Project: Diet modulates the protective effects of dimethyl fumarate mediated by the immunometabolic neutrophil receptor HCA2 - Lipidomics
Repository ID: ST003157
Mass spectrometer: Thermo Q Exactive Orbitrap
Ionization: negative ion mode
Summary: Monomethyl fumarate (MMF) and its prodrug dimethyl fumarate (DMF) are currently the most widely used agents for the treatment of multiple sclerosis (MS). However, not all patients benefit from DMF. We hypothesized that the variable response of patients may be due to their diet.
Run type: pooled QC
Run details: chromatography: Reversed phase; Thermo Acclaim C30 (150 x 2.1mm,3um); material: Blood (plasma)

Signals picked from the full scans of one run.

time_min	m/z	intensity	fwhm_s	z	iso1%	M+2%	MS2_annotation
3.13	2026.318	5.3e6	10	1	115	-
3.13	255.232	4.9e6	14	1	22	-
3.13	584.356	3.4e6	14	1	38	-
3.13	1085.677	3.3e6	22	1	58	-
3.13	1103.649	3.2e6	17	1	58	12
3.13	554.345	3.0e6	14	-	-	-
3.13	2522.645	2.4e6	9	-	-	-
3.13	1598.978	2.2e6	14	1	98	41
3.13	1581.007	1.7e6	10	1	46	-
3.13	2052.333	1.6e6	13	1	125	110
3.13	2094.302	1.1e6	9	1	141	-
3.13	530.301	9.6e5	10	-	-	-
3.18	1557.007	5.2e6	13	1	89	38
3.18	2078.350	1.0e6	13	1	89	-
3.21	1061.677	2.0e7	16	1	58	19
3.21	452.277	1.1e7	13	1	25	-	LPE 16:0, C21H44NO7P [M-H]-
3.21	1068.721	3.3e6	13	1	55	22
3.21	947.610	2.2e6	11	-	-	-
3.21	616.361	1.9e6	10	-	-	-	LPC 22:4, C30H54NO7P [M+HCOO]-
3.21	1129.664	1.6e6	18	1	61	-
3.21	556.340	1.4e6	13	-	-	-	C29H51NO7P-
3.21	1111.690	1.1e6	25	1	62	-
3.26	573.389	2.2e7	13	1	28	6
3.26	513.368	1.3e7	13	1	32	4
3.26	1094.736	5.9e6	10	1	48	-
3.26	510.282	5.4e6	13	1	27	-
3.26	1583.023	3.6e6	10	1	81	39
3.26	973.624	1.9e6	10	1	53	-
3.26	1617.085	1.4e6	8	-	-	-
3.26	572.383	1.4e6	13	-	-	-
3.26	288.292	1.0e6	13	-	-	-
3.26	1590.064	1.0e6	10	-	-	-
3.29	566.345	1.8e8	13	1	32	7
3.29	506.324	1.0e8	13	1	28	5
3.29	1087.693	2.2e7	13	1	61	19
3.29	281.248	7.4e6	13	1	18	-
3.29	1609.037	3.8e6	11	1	83	-
3.29	1155.680	2.3e6	14	-	-	-
3.29	634.333	2.1e6	16	1	31	-
3.29	610.371	1.9e6	13	1	41	-
3.29	580.361	1.5e6	13	1	36	-
3.29	1678.028	1.0e6	11	1	43	-
3.34	485.337	6.7e6	11	1	22	4
3.34	543.340	3.1e6	31	1	28	-
3.34	999.641	1.4e6	11	-	-	-
3.34	1006.685	1.3e6	11	1	50	-
3.34	473.281	1.2e6	11	1	25	-
3.40	478.293	6.7e6	14	1	26	-
3.40	536.298	3.2e6	14	1	24	-
3.49	592.361	3.7e6	15	1	31	7
3.49	655.421	3.2e6	14	1	45	12
3.49	532.340	2.7e6	18	1	29	6	C27H51NO7P-
3.59	466.330	2.5e6	14	1	26	4
3.59	526.351	2.2e6	14	1	28	5	C25H53NO8P-
3.63	554.346	4.4e6	14	1	29	5
3.63	494.325	2.0e6	14	1	27	5	C24H49NO7P-
3.68	660.168	2.1e6	19	1	38	9
3.68	570.172	1.3e6	19	1	40	7
3.72	599.321	8.9e6	14	1	30	6	LPI 18:0, C27H53O12P [M-H]-
3.72	492.346	1.2e6	11	1	30	-
3.72	552.367	1.0e6	11	1	29	-
3.91	1295.687	9.8e5	22	1	77	19
3.94	1227.699	2.8e6	23	1	58	-
3.97	636.349	4.1e6	25	1	29	9
3.97	1751.061	1.6e6	18	1	85	49
3.97	2274.413	1.1e6	11	1	97	67
3.97	1105.741	1.0e6	11	1	45	-
3.97	568.398	9.6e5	13	-	-	-
4.00	568.361	2.7e8	11	1	29	6
4.00	508.340	1.7e8	11	1	28	5
4.00	1091.725	5.3e7	9	1	62	22
4.00	1615.086	1.4e7	9	1	87	45
4.00	283.264	1.3e7	11	1	22	2
4.00	1159.712	5.7e6	16	1	64	24
4.00	2138.443	4.8e6	9	1	139	85
4.00	1683.074	4.1e6	13	1	90	46
4.00	2206.428	2.7e6	11	1	105	72
4.00	582.377	2.6e6	11	1	40	-	LPC 18:0, C26H54NO7P [M+CH3COO]-
4.00	612.388	2.5e6	11	1	34	10
4.00	2661.793	1.7e6	9	1	198	-
4.00	2729.778	1.2e6	9	1	179	-
4.05	538.315	9.6e6	11	1	28	-
4.05	594.377	4.4e6	11	1	37	6	LPC 20:1, C28H56NO7P [M+HCOO]-
4.05	534.356	3.6e6	11	1	32	7
4.05	1117.740	1.5e6	9	1	54	-
4.09	480.309	1.4e7	11	1	26	5
4.09	1003.673	2.7e6	9	1	55	17
4.13	704.338	1.2e6	14	1	39	-
4.29	583.259	1.0e6	8	1	35	8
4.37	582.380	2.1e6	9	1	31	7	LPC 19:0, C27H56NO7P [M+HCOO]-
4.37	522.359	1.5e6	9	1	27	5	C26H53NO7P-
4.58	501.317	9.7e5	14	1	32	6
4.84	596.395	1.4e6	11	1	31	7
4.84	536.374	1.1e6	11	1	30	7	C27H55NO7P-
5.00	465.304	9.5e7	11	1	30	4
5.00	953.599	5.0e6	11	1	63	25
5.00	533.292	4.9e6	11	1	29	5
5.00	1021.586	2.1e6	9	1	63	31
5.00	931.617	1.8e6	6	1	59	22
5.00	1089.573	1.4e6	11	1	60	30
5.00	550.282	1.2e6	13	1	32	-
5.05	601.280	2.0e6	11	1	29	6
5.05	669.267	1.2e6	13	1	36	9
5.20	913.586	1.1e6	9	1	63	-
5.23	915.601	4.3e6	11	1	57	20	C56H83O10-
5.23	961.607	1.2e6	9	1	62	22
5.30	467.321	9.6e5	8	1	26	3
5.33	479.321	2.2e6	9	1	30	4
5.67	605.407	3.6e6	13	1	35	9	C35H57O8-
5.67	493.336	2.0e6	13	1	30	-
5.71	691.504	3.3e6	14	1	36	8	SM 30:1;O2, C35H71N2O6P [M+HCOO]-
5.71	631.483	2.0e6	14	1	32	-	C34H68N2O6P-
5.71	762.536	1.2e6	14	1	51	15
5.76	736.520	4.8e7	14	1	47	12
5.76	804.507	4.6e6	11	1	47	16
5.76	872.495	1.5e6	11	1	32	16
5.76	940.483	1.3e6	11	1	43	-
5.81	694.468	1.6e6	12	1	51	-	PC 26:0, C34H68NO8P [M+HCOO]-
5.81	383.190	1.6e6	9	-	-	-
5.86	1342.748	1.1e6	8	-	-	-
6.28	604.463	1.4e6	11	1	35	5
6.50	574.452	7.2e6	9	1	36	6
6.69	618.478	1.4e6	10	1	40	8
6.90	659.513	4.7e6	10	1	41	10
6.90	787.522	1.4e6	10	1	57	19	C39H77N2NaO10P-
6.93	719.535	1.0e7	10	1	42	11	SM 32:1;O2, C37H75N2O6P [M+HCOO]-
6.93	822.530	2.2e6	13	1	50	-	C44H76NO8P [M+HCOO]-
6.93	855.508	1.2e6	13	1	52	-
6.98	832.539	1.3e6	12	1	47	15
7.01	764.550	1.1e7	12	1	49	15
7.06	1370.778	1.5e7	14	1	74	34	C65H116N3O27-
7.06	722.498	6.2e6	16	1	41	11	PC 28:0, C36H72NO8P [M+HCOO]-
7.06	898.560	4.3e6	14	1	61	17	PC 42:10, C50H80NO8P [M+HCOO]-
7.06	662.477	2.0e6	16	1	31	10
7.06	1438.766	1.9e6	14	1	79	37
7.06	857.518	1.2e6	14	1	47	21
7.10	848.545	4.8e6	19	1	52	-	C46H78NO8P [M+HCOO]-
7.15	745.550	1.6e7	14	1	46	12	C40H78N2O8P-
7.15	685.529	6.1e6	12	1	38	11
7.15	748.513	3.5e6	17	1	45	10	PC 30:1, C38H74NO8P [M+HCOO]-
7.15	813.538	2.0e6	14	-	-	-	C41H79N2NaO10P-
7.15	881.523	1.5e6	17	1	50	-
7.25	798.529	7.6e6	17	1	52	13	PC 34:4, C42H76NO8P [M+HCOO]-
7.25	738.508	1.1e6	13	1	41	-
7.37	588.466	4.1e6	11	1	37	5
7.37	942.548	1.7e6	14	1	69	19
7.37	814.541	1.2e6	28	1	51	17
7.37	1010.535	1.0e6	14	1	63	19
7.43	874.561	1.6e7	14	1	54	16
7.43	824.545	1.4e7	18	1	50	16	C45H79NO10P-
7.43	764.524	1.5e6	20	1	50	-
7.43	892.532	1.3e6	20	1	49	-	C46H80NNaO12P-
7.43	652.456	1.2e6	14	1	40	9	LPC 24:0, C32H66NO7P [M+HCOO]-
7.48	774.529	2.1e7	16	1	46	12	PC 32:2, C40H76NO8P [M+HCOO]-
7.48	714.508	3.8e6	16	1	40	10
7.48	842.517	1.6e6	16	1	49	15	C42H78NNaO12P-
7.48	910.504	1.0e6	16	1	54	15
7.53	881.519	4.1e6	16	1	47	15	PI 38:6, C47H79O13P [M-H]-
7.53	1472.825	1.5e6	12	1	83	42
7.63	733.550	8.6e6	13	1	46	11
7.63	673.529	3.6e6	17	1	41	9
7.63	868.532	2.2e6	20	1	59	23	C44H80NNaO12P-
7.63	765.576	1.1e6	13	1	41	-
7.63	936.520	1.1e6	20	1	58	21
7.63	836.545	1.1e6	17	1	58	-	C46H79NO10P-
7.63	1271.746	1.0e6	13	1	56	-
7.69	800.545	3.3e7	23	1	49	13	PC 34:3, C42H78NO8P [M+HCOO]-
7.69	740.524	4.7e6	23	1	44	11	C41H76NO8P [M-H]-
7.69	1606.104	1.7e6	17	1	124	-
7.69	807.503	1.6e6	19	1	47	13	PI 32:1, C41H77O13P [M-H]-
7.69	736.491	1.2e6	14	1	49	-	PE 36:5, C41H72NO8P [M-H]-
7.74	850.561	6.1e7	17	1	51	15
7.74	790.540	5.4e6	17	1	49	13
7.74	918.548	4.8e6	17	1	50	16	C48H82NNaO12P-
7.74	986.535	2.2e6	17	1	51	17
7.74	1656.122	1.7e6	14	1	105	54
7.74	1054.523	1.1e6	17	1	48	16
7.74	1724.109	9.9e5	11	1	107	-
7.81	732.563	4.8e6	13	-	-	-
7.81	778.569	2.0e6	13	1	56	-
7.86	857.519	9.0e7	13	1	50	15
7.86	925.506	5.5e6	13	1	52	17
7.86	763.561	2.3e6	13	1	44	-
7.86	1663.080	1.2e6	13	1	104	-
7.91	1639.079	2.9e6	12	1	91	50
7.91	1707.064	1.4e6	12	1	94	56
7.97	826.561	9.5e7	16	1	50	14
7.97	883.535	3.7e7	16	1	52	16
7.97	766.539	1.1e7	16	1	50	13
7.97	894.548	5.2e6	16	1	50	14
7.97	1608.119	3.5e6	13	1	97	53
7.97	962.536	2.0e6	20	1	52	14
7.97	1676.108	1.7e6	13	1	96	58
8.01	900.576	3.8e6	13	1	60	18
8.01	812.546	2.8e6	13	1	55	-
8.01	951.522	2.0e6	13	1	53	-	C48H81NaO15P-
8.01	762.507	1.7e6	13	1	42	-	PE 38:6, C43H74NO8P [M-H]-
8.08	833.519	2.1e7	13	1	50	14
8.08	901.508	1.8e6	13	1	49	-
8.08	716.569	1.8e6	11	1	43	-
8.08	762.574	1.2e6	14	-	-	-
8.19	859.535	9.7e6	16	1	48	14
8.19	820.514	5.7e6	16	1	50	15
8.19	1474.842	3.2e6	12	1	78	40
8.19	838.561	1.4e6	16	1	46	-
8.19	927.524	9.5e5	12	1	50	-
8.24	800.546	2.3e7	16	1	48	14	PC 34:3, C42H78NO8P [M+HCOO]-
8.24	1173.762	2.5e6	12	1	80	-
8.24	868.533	1.9e6	13	1	50	-	C44H80NNaO12P-
8.29	1175.776	9.6e6	12	1	75	31	C73H107O12-
8.29	788.546	7.4e6	16	1	46	-
8.29	740.524	3.5e6	16	-	-	-
8.29	738.509	2.2e6	12	1	45	-	PE 36:4, C41H74NO8P [M-H]-
8.29	846.530	1.4e6	16	1	49	-
8.29	728.525	1.2e6	16	1	44	-	C40H76NO8P [M-H]-
8.35	986.535	1.5e6	27	1	53	21
8.35	849.614	1.2e6	13	-	-	-
8.39	850.561	2.9e8	18	1	52	17	PC 38:6, C46H80NO8P [M+HCOO]-
8.39	790.539	2.7e7	18	1	49	16
8.39	1656.120	1.6e7	14	1	107	61
8.39	918.548	6.6e6	21	1	50	19	C48H82NNaO12P-
8.39	864.575	3.1e6	18	1	59	17	PC 38:6, C46H80NO8P [M+CH3COO]-
8.39	1621.113	3.0e6	18	1	80	43
8.39	2358.677	2.8e6	14	1	143	106
8.39	814.561	2.7e6	18	-	-	-
8.39	2461.669	2.2e6	10	1	122	-
8.39	1726.114	1.7e6	20	1	39	16
8.39	2464.680	1.3e6	14	1	47	-
8.39	1606.104	1.2e6	14	1	124	-
8.46	747.566	1.2e8	14	1	47	11
8.46	687.545	4.5e7	14	1	39	10
8.46	1553.125	1.4e7	14	1	97	52
8.46	1450.132	3.9e6	14	1	95	41
8.46	815.556	3.1e6	21	-	-	-
8.46	829.567	2.4e6	18	1	33	-
8.46	850.476	1.7e6	14	-	-	-
8.46	714.553	1.7e6	15	-	-	-	C40H77NO9 [M-H]-
8.46	850.493	1.4e6	14	-	-	-
8.46	2255.683	1.3e6	14	1	148	-
8.46	894.587	1.3e6	18	1	55	14	C49H85NO11P-
8.46	761.584	1.1e6	14	1	54	-
8.46	760.557	9.9e5	15	-	-	-
8.46	840.533	9.6e5	18	1	43	33
8.52	750.529	1.3e7	21	1	44	11	C38H76NO8P [M+HCOO]-
8.52	816.556	4.2e6	20	1	50	13
8.52	1682.134	3.4e6	15	1	109	59
8.52	690.508	2.9e6	21	1	37	10
8.52	1579.142	1.9e6	15	1	94	48
8.52	1750.122	9.6e5	18	1	105	58
8.58	876.576	4.6e7	18	1	53	17	PC 40:7, C48H82NO8P [M+HCOO]-
8.58	796.514	8.5e6	17	1	45	13
8.58	944.564	1.9e6	17	1	63	-	C50H84NNaO12P-
8.64	782.638	3.3e7	14	1	45	12
8.64	722.617	8.7e6	14	1	46	9
8.64	753.542	3.3e6	17	1	48	-
8.64	1398.810	2.8e6	13	1	80	34
8.64	850.622	2.1e6	14	1	50	-
8.64	781.632	1.5e6	14	-	-	-
8.64	885.548	1.4e6	21	1	44	-
8.69	822.530	6.5e6	13	1	53	-
8.69	871.534	3.9e6	17	1	56	-	PI 37:4, C46H81O13P [M-H]-
8.69	836.581	2.0e6	13	1	51	-
8.75	776.545	5.9e7	17	1	45	12
8.75	716.524	1.0e7	17	1	44	12
8.75	773.582	3.5e6	17	1	46	12	SM 36:2;O2, C41H81N2O6P [M+HCOO]-
8.75	1564.197	1.3e6	14	1	82	-
8.75	713.560	1.3e6	14	-	-	-
8.75	902.592	1.2e6	28	1	63	-	C50H84NO8P [M+HCOO]-
8.75	1626.093	1.0e6	21	1	79	-
8.80	826.561	5.9e8	19	1	50	15
8.80	766.539	7.2e7	19	1	49	13
8.80	1608.120	6.2e7	15	1	99	54
8.80	762.508	1.4e7	15	1	49	14	PE 38:6, C43H74NO8P [M-H]-
8.80	2389.671	9.5e6	11	1	147	-
8.80	1558.104	8.0e6	15	1	94	-
8.80	894.548	7.9e6	19	1	51	-
8.80	840.575	5.8e6	19	1	55	-
8.80	1676.108	4.0e6	15	1	109	59
8.80	870.587	2.6e6	19	1	46	-
8.80	2340.658	2.4e6	15	-	-	-
8.80	2459.664	1.7e6	17	1	53	-
8.80	2457.655	1.3e6	21	-	-	-
8.80	2365.671	1.2e6	25	1	113	-
8.80	1546.074	1.2e6	11	1	31	-
8.80	1632.117	1.1e6	15	1	98	-
8.87	740.547	3.7e7	18	1	40	-
8.87	772.513	3.3e6	15	1	44	-
8.87	2415.686	3.2e6	15	1	149	-
8.87	826.627	2.2e6	15	-	-	-
8.93	852.576	1.6e8	15	1	52	16
8.93	1634.134	1.8e7	11	1	98	56
8.93	792.555	1.4e7	15	1	49	14
8.93	698.558	5.4e6	11	1	52	10	C40H76NO8-
8.93	1660.152	5.1e6	15	-	-	-
8.93	788.523	3.3e6	25	1	45	-	PE 40:7, C45H76NO8P [M-H]-
8.93	920.564	2.9e6	15	1	59	-	C48H84NNaO12P-
8.93	1662.160	2.6e6	18	-	-	-
8.93	739.540	2.4e6	15	-	-	-
8.93	2418.697	2.2e6	15	1	41	-
8.93	1702.124	1.9e6	11	-	-	-
8.93	866.591	1.7e6	15	-	-	-	C48H85NO10P-
8.99	1611.134	1.9e7	22	-	-	-
8.99	1584.120	1.7e7	15	1	96	-
8.99	2367.685	4.2e6	18	1	119	103
8.99	2341.671	3.8e6	14	1	131	-
8.99	849.612	2.2e6	22	-	-	-
8.99	1498.104	1.3e6	15	-	-	-
8.99	1653.111	1.1e6	15	-	-	-
8.99	1534.103	1.1e6	18	1	57	-
9.05	802.561	8.6e8	18	1	48	13	PC 34:2, C42H80NO8P [M+HCOO]-
9.05	1560.121	1.3e8	18	1	96	49
9.05	742.539	1.3e8	25	1	45	11
9.05	2317.672	2.2e7	14	1	147	106
9.05	816.575	8.3e6	18	1	44	18	PC 34:2, C42H80NO8P [M+CH3COO]-
9.05	1628.106	5.0e6	18	1	79	42
9.05	846.586	3.7e6	18	1	53	20
9.05	743.487	1.8e6	14	1	46	-	C40H72O10P-
9.11	870.548	7.5e6	26	1	49	15
9.11	798.530	4.7e6	18	1	45	-
9.11	804.521	4.4e6	22	1	63	-
9.11	2385.660	1.7e6	14	1	130	104
9.11	749.581	1.4e6	18	1	74	-	SM 34:0;O2, C39H81N2O6P [M+HCOO]-
9.11	1574.135	1.2e6	14	1	121	-
9.11	257.637	1.2e6	14	-	-	-
9.11	792.529	1.1e6	14	-	-	-
9.16	1586.134	3.0e7	18	1	89	49
9.16	859.534	1.1e7	14	1	50	15	PI 36:3, C45H81O13P [M-H]-
9.16	909.550	9.9e6	11	1	53	-
9.16	2343.684	7.6e6	18	1	141	105
9.16	885.549	6.6e6	14	1	58	-	PI 38:4, C47H83O13P [M-H]-
9.16	830.535	4.6e6	10	-	-	-
9.16	674.514	9.5e5	11	-	-	-
9.23	828.576	1.9e8	18	1	49	14
9.23	738.509	7.5e7	15	1	46	12	PE 36:4, C41H74NO8P [M-H]-
9.23	768.556	2.4e7	18	1	42	12	C43H80NO8P [M-H]-
9.23	822.529	8.7e6	15	1	53	15
9.23	2370.704	4.3e6	15	1	71	29
9.23	806.532	2.4e6	18	1	37	-
9.23	1496.068	1.9e6	12	1	78	-
9.23	806.495	1.6e6	12	1	48	-
9.29	1612.145	9.6e6	32	1	90	47
9.29	896.564	5.0e6	18	1	52	17
9.29	1654.124	2.8e6	22	1	94	49
9.29	554.515	2.4e6	11	1	38	-
9.29	1522.084	1.8e6	15	1	75	43
9.29	1680.139	1.6e6	18	1	90	54
9.29	600.521	1.5e6	11	-	-	-
9.29	2395.712	1.2e6	18	1	100	73
9.36	764.524	1.9e7	18	1	48	-
9.36	835.534	1.1e7	18	1	45	14	PI 34:1, C43H81O13P [M-H]-
9.36	864.576	2.9e6	15	-	-	-
9.36	964.551	1.0e6	18	-	-	-
9.36	1548.099	9.6e5	15	1	103	-
9.41	780.520	3.6e6	14	1	48	-
9.41	832.511	1.0e6	15	-	-	-	C44H76NNaO10P-
9.41	761.583	9.7e5	14	-	-	-
9.47	1555.164	2.5e6	10	1	91	-
9.47	841.580	2.4e6	13	-	-	-
9.52	797.605	1.2e8	14	1	46	12
9.52	737.583	1.6e7	14	1	45	10
9.52	714.508	1.0e7	14	1	45	11
9.52	796.599	7.6e6	18	-	-	-
9.52	1605.179	4.8e6	11	1	98	60
9.52	1581.180	3.5e6	18	1	89	50
9.52	836.581	3.5e6	18	1	53	15
9.52	920.564	2.5e6	22	1	59	-	C48H84NNaO12P-
9.52	866.593	2.1e6	18	1	41	-
9.52	811.619	9.8e5	18	-	-	-
9.58	885.550	4.2e8	18	1	52	16
9.58	852.577	1.0e8	18	1	54	28	PC 38:5, C46H82NO8P [M+HCOO]-
9.58	1772.104	1.1e7	15	1	109	64
9.58	1638.154	1.0e7	15	1	82	43
9.58	792.555	9.0e6	18	1	54	-	C45H80NO8P [M-H]-
9.58	1693.127	8.1e6	15	1	118	71
9.58	1636.151	3.5e6	18	1	120	-
9.58	1660.153	2.0e6	18	1	118	80
9.58	1643.109	1.6e6	18	1	77	-
9.58	2476.691	1.2e6	11	1	107	101
9.58	1706.145	1.1e6	21	1	69	-
9.58	2421.723	1.1e6	15	1	136	-
9.58	2445.722	1.0e6	15	1	143	-
9.64	1669.126	9.0e6	18	1	102	58
9.64	953.537	6.8e6	21	1	56	18
9.64	790.562	5.1e6	21	1	50	-
9.64	862.597	1.8e6	21	1	59	-
9.64	1794.087	1.5e6	15	1	130	74
9.64	1737.113	1.3e6	18	1	90	52
9.71	878.592	2.0e7	18	1	54	18	PC 40:6, C48H84NO8P [M+HCOO]-
9.71	746.514	1.0e7	14	1	50	-
9.71	810.566	8.1e6	18	1	52	-
9.71	740.524	7.5e6	14	1	45	-	PE 36:3, C41H76NO8P [M-H]-
9.71	1719.142	1.3e6	18	1	110	64
9.71	750.546	1.0e6	18	1	50	-
9.82	840.577	1.4e7	17	1	53	-	PC 37:4, C45H82NO8P [M+HCOO]-
9.82	772.530	2.7e6	18	1	48	-	C45H75NO7P-
9.82	780.556	1.4e6	17	1	47	-
9.88	861.551	4.3e7	14	1	50	15
9.88	851.630	7.3e6	17	1	53	15
9.88	929.538	3.0e6	14	1	52	17	C46H83NaO15P-
9.88	810.530	1.9e6	17	1	50	-
